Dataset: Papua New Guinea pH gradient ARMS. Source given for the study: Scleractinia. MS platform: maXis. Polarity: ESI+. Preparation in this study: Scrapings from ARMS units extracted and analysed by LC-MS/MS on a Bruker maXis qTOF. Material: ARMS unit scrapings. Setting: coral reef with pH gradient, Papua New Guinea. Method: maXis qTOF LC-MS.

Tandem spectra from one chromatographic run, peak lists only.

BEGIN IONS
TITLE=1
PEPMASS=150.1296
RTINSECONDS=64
107.0715 100
115.0466 100
118.0654 102
120.0794 87
122.0934 138
129.9820 91
133.0885 153
134.0932 242
135.0819 124
135.1025 999
136.1052 124
136.9877 129
END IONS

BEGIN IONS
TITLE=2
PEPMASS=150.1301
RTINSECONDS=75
64.9274 160
95.0057 127
97.9674 123
98.9429 151
103.0530 125
120.0806 140
132.0804 110
134.0974 294
134.9388 103
135.1026 999
136.1088 119
148.1063 79
150.1308 125
END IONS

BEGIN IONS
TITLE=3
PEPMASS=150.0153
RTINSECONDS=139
90.9749 200
105.0059 169
105.0303 148
109.8720 83
110.9700 178
115.9580 145
120.0765 181
131.9615 135
132.0027 101
133.0245 65
134.0960 307
135.1021 999
136.1052 227
136.9810 129
140.9529 166
147.0523 145
END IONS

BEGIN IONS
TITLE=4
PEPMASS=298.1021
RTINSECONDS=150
107.0427 103
115.0723 97
119.0336 237
136.0608 999
158.9261 107
167.9128 89
167.9308 148
184.9535 87
190.0495 103
192.9330 101
192.9745 84
207.0026 113
210.8805 99
217.9268 103
238.0682 101
242.9758 87
251.8756 97
269.0150 93
END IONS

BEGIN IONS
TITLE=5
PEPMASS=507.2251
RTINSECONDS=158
168.0136 183
172.9403 188
181.0847 148
243.0723 166
262.0816 188
319.8372 180
320.0615 160
355.8831 168
362.1392 183
363.1216 154
378.8557 183
390.1354 220
391.1112 180
391.1356 214
408.1472 999
422.8413 157
452.1854 188
507.2193 354
END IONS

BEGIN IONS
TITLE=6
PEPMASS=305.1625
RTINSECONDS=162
101.9490 661
105.0733 799
123.0148 860
132.9902 784
148.8657 738
149.1281 999
162.0087 646
162.1328 691
179.0766 860
197.9192 691
200.0472 691
207.9980 784
209.0211 738
212.9178 661
219.0452 937
224.9102 630
245.8858 615
255.0734 906
END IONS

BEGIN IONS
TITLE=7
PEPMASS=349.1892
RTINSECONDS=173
107.0491 843
123.0456 718
157.9107 702
163.0285 859
183.1448 796
185.0134 718
198.9339 983
214.0808 890
215.0720 999
239.0154 968
251.0776 890
253.1379 749
280.9152 765
303.1888 843
324.8433 827
325.1303 687
337.1244 749
347.1483 718
END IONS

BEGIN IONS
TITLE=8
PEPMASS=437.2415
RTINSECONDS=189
133.1003 681
160.9893 787
180.0392 878
197.8910 832
201.0899 999
214.9698 802
236.9246 696
263.1331 802
264.0217 696
265.9883 726
272.9435 832
315.0715 681
325.2595 742
329.0757 681
336.8943 772
338.0166 848
348.9713 953
368.8700 696
END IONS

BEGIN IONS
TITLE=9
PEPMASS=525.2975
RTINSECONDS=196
159.0831 757
171.1103 854
178.1133 967
181.0735 741
184.0884 854
187.0299 822
227.0770 790
235.1447 774
256.9834 903
300.0636 918
323.1444 903
325.1800 999
400.9744 741
437.1609 757
444.0370 935
455.4876 903
463.0796 967
480.8665 983
END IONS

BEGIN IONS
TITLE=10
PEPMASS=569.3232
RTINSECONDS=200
134.1056 842
150.0627 890
155.0824 796
214.9115 905
232.9377 811
291.9798 937
312.0618 827
368.9579 999
392.1253 749
399.9674 858
408.0720 718
426.0848 796
427.4374 796
431.7522 811
458.9183 811
472.4509 718
523.1122 765
552.2338 811
END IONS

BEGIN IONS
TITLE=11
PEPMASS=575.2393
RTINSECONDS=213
155.0078 181
158.9651 201
231.0730 154
247.0435 241
247.1570 164
265.0571 158
299.1116 999
300.1167 211
341.1187 174
350.0125 215
369.1676 154
429.1543 168
436.1960 194
449.4255 198
463.2981 191
484.2986 161
501.2051 161
503.0871 158
END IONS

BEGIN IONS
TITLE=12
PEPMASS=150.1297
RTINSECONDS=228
91.0516 86
93.0527 62
93.0662 75
93.0854 44
104.0069 47
104.0496 59
106.0650 128
107.0690 77
108.9893 77
117.0601 101
117.0752 85
120.0781 189
121.0811 92
132.0782 55
134.0951 749
135.1036 999
136.1045 152
150.1283 337
END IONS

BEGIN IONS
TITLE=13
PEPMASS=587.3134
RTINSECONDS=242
158.9678 618
165.0958 535
199.1809 618
209.0812 690
272.9383 773
282.9033 797
297.0173 595
301.1233 666
318.8200 535
330.8792 571
362.8779 642
375.2256 583
412.8579 666
422.2072 547
424.2707 749
425.2346 666
584.3067 547
585.2822 999
END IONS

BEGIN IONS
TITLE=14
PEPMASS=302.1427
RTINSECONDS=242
101.9469 521
133.0015 598
138.0302 658
156.0317 580
167.0450 529
170.9898 538
177.0929 606
181.1276 640
207.0000 495
212.1051 589
220.9371 529
221.1057 495
229.0808 529
249.0852 512
259.2347 658
269.0978 999
275.0980 529
299.7917 504
END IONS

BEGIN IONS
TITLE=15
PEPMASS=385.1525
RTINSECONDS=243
131.0073 220
155.0721 232
177.1159 251
179.1079 254
195.0614 999
213.0708 771
214.0718 247
214.8643 228
223.1173 216
242.9725 266
243.0439 251
248.0806 216
258.9779 308
281.0961 874
293.0615 247
299.1082 820
317.0238 235
343.0510 224
END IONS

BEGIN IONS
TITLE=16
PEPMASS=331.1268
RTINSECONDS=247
130.9993 191
131.0877 87
169.0623 81
178.0749 92
182.0346 80
187.0787 144
198.0455 80
204.0789 156
205.0780 101
210.0412 83
213.0810 87
241.0922 88
250.0944 999
252.1073 95
263.1093 193
265.0808 81
281.1035 264
282.1080 91
END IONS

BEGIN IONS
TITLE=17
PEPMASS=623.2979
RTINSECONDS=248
50.9362 175
108.9626 166
147.1207 180
149.0918 160
161.1260 166
171.1240 220
172.1278 160
186.1338 166
207.1375 180
277.1426 172
281.1738 999
282.1834 252
283.9696 163
299.1884 186
341.1177 286
428.8428 183
471.9029 157
518.8162 157
END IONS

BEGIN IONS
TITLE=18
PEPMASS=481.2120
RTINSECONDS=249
104.1046 726
125.0141 787
203.0537 969
217.1028 832
219.0484 938
236.9895 832
247.0546 802
250.9047 772
274.9832 772
277.0531 817
284.8825 757
320.1620 726
343.1262 757
347.1267 999
415.1307 847
425.2439 741
457.4070 757
463.1841 772
END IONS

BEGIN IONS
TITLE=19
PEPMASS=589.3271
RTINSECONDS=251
316.0194 132
317.1667 135
317.9008 132
352.1989 122
365.0086 140
411.3315 150
424.2141 137
428.9453 114
444.6760 148
465.7530 109
480.0391 163
499.0879 145
526.3497 145
529.3722 160
586.2697 127
586.3349 111
587.2969 153
589.3198 999
END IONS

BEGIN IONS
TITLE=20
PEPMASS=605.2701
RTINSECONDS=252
259.1051 238
269.1261 396
270.1287 161
274.1317 103
275.9140 91
301.1185 754
302.1209 284
303.1212 132
313.1808 98
319.1287 999
320.1358 434
337.1426 125
379.2044 171
445.8260 107
457.9169 96
460.8730 95
541.7932 105
603.3614 100
END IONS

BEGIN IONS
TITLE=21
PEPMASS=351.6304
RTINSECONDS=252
147.0306 196
149.1230 184
159.0783 135
164.0210 158
175.1221 171
181.0794 135
203.9191 143
212.9756 145
225.8841 150
244.0539 194
270.9153 133
277.9376 166
281.1120 135
285.1977 140
292.2262 150
293.0622 138
295.9584 166
349.1930 999
END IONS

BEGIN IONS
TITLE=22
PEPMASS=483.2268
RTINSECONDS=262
145.0391 984
187.0545 999
194.9343 817
212.9609 787
261.9172 877
266.8586 817
307.8953 772
313.1242 893
321.1567 893
327.1536 832
328.1262 787
363.2229 787
373.6670 802
375.0687 832
376.9944 877
407.0471 938
465.1508 877
481.2248 848
END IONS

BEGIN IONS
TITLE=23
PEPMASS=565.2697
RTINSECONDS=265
107.9655 143
120.0813 116
177.1458 126
179.8713 99
180.1196 116
193.1328 108
275.2142 122
298.1441 120
351.2108 141
351.2436 101
360.8534 108
363.1443 116
371.1869 126
417.2786 105
429.0322 184
455.2345 101
548.2333 103
565.2612 999
END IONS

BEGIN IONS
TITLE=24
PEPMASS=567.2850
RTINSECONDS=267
122.0234 109
183.1369 121
271.1695 139
299.8438 105
315.1990 101
317.1099 117
327.9574 146
350.9337 123
358.2864 103
400.1031 111
409.2732 111
420.8715 133
424.1155 131
431.3887 150
459.2513 105
505.1573 127
565.2627 164
567.2773 999
END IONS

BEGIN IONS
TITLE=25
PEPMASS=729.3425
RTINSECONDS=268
164.1537 650
209.0786 587
246.1167 666
267.8288 603
269.1822 698
275.2073 999
309.2068 840
313.1142 856
349.2362 714
371.2210 777
391.0859 888
462.8538 729
471.1933 920
547.0969 682
568.8386 920
611.2387 777
709.9446 587
727.3963 777
END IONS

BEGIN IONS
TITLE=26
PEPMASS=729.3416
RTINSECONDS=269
135.0477 622
205.0692 584
230.1578 817
233.0655 688
269.1724 571
274.1288 739
383.2462 726
405.2229 584
442.1195 610
457.1937 571
458.9017 636
527.1854 675
537.9326 999
547.8188 726
601.7011 571
613.1691 688
633.2626 713
644.1854 649
END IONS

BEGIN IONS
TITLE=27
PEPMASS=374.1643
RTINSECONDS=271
109.1141 666
116.0096 656
182.0316 726
182.0504 696
186.0708 656
198.1180 686
199.0267 999
212.1057 686
234.0875 767
243.1285 676
244.0946 656
252.0926 646
255.0607 696
285.1342 706
292.1320 928
293.1341 666
297.1138 686
357.0672 737
END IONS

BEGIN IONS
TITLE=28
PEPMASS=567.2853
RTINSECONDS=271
105.0773 105
225.1131 90
240.1182 94
253.0999 105
261.0997 120
279.0802 122
299.0962 102
309.0736 96
311.1870 103
328.8984 144
330.9662 115
331.0930 96
334.8845 89
335.0447 102
377.0450 127
436.1219 92
565.2695 98
567.2803 999
END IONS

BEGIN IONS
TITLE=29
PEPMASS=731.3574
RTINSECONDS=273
230.1999 636
259.1163 651
268.9568 636
272.8811 666
281.1723 908
318.1153 757
374.9342 651
375.6860 924
380.0616 999
399.1639 681
418.1483 666
428.8665 817
524.1188 772
538.2507 817
540.0021 802
571.2997 651
729.3389 984
729.4155 681
END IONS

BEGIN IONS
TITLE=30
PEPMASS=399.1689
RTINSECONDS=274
127.0383 115
158.9682 61
191.1135 68
195.0641 270
195.1155 60
196.0642 70
209.0784 999
210.0829 193
213.0732 432
253.0751 65
270.9158 67
295.1158 800
296.0789 80
296.1217 128
297.1336 94
299.1115 158
313.1357 66
333.0992 69
END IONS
